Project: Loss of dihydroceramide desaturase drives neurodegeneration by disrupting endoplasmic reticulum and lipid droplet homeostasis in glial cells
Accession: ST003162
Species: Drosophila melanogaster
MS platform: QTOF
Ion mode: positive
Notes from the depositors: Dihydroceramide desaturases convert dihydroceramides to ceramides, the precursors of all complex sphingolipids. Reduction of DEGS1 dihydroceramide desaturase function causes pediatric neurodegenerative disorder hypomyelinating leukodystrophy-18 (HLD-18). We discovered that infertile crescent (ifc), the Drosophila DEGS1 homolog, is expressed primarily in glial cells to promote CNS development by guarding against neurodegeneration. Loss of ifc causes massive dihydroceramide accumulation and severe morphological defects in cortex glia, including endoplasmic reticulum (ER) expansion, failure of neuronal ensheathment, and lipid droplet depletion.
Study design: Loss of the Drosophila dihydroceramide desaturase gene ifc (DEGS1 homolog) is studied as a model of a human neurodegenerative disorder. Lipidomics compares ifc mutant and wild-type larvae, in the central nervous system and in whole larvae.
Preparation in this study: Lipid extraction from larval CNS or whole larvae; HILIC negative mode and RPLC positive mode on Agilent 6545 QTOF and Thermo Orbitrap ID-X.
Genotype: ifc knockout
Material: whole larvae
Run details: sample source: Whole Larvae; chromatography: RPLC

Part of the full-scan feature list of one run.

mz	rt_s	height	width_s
1603.060	627	4.3e3	7
1279.847	627	3.6e3	7
1278.846	627	2.2e3	7
264.899	627	1.7e3	55
1610.047	627	1.5e3	6
1602.810	627	3.8e3	7
510.356	627	2.4e3	7
1283.644	627	2.0e3	8
1279.447	628	5.3e3	8
1598.054	628	2.8e3	7
284.294	628	1.9e3	11
1279.246	628	5.7e3	6
1279.647	628	5.5e3	7
490.338	628	1.6e3	11
1609.796	629	1.5e3	8
1284.244	629	1.5e3	8
304.888	631	1.6e3	106
82.914	632	1.4e3	4
725.522	633	1.4e3	11
703.508	636	1.5e3	8
453.228	637	1.9e3	17
681.495	641	1.6e3	12
359.316	642	1.8e3	6
242.917	642	4.4e3	196
747.592	643	1.8e3	4
381.298	643	2.2e3	5
341.305	643	1.4e3	7
439.213	645	1.4e3	20
483.308	645	1.7e3	5
85.910	646	2.2e3	9
1086.617	646	1.4e3	8
310.311	647	3.4e3	7
317.241	647	3.1e3	132
659.483	647	2.1e3	12
1084.945	648	4.0e3	7
622.444	649	5.6e3	7
468.441	651	3.5e3	7
637.469	652	1.9e3	10
615.457	657	2.2e3	11
266.244	658	1.6e3	4
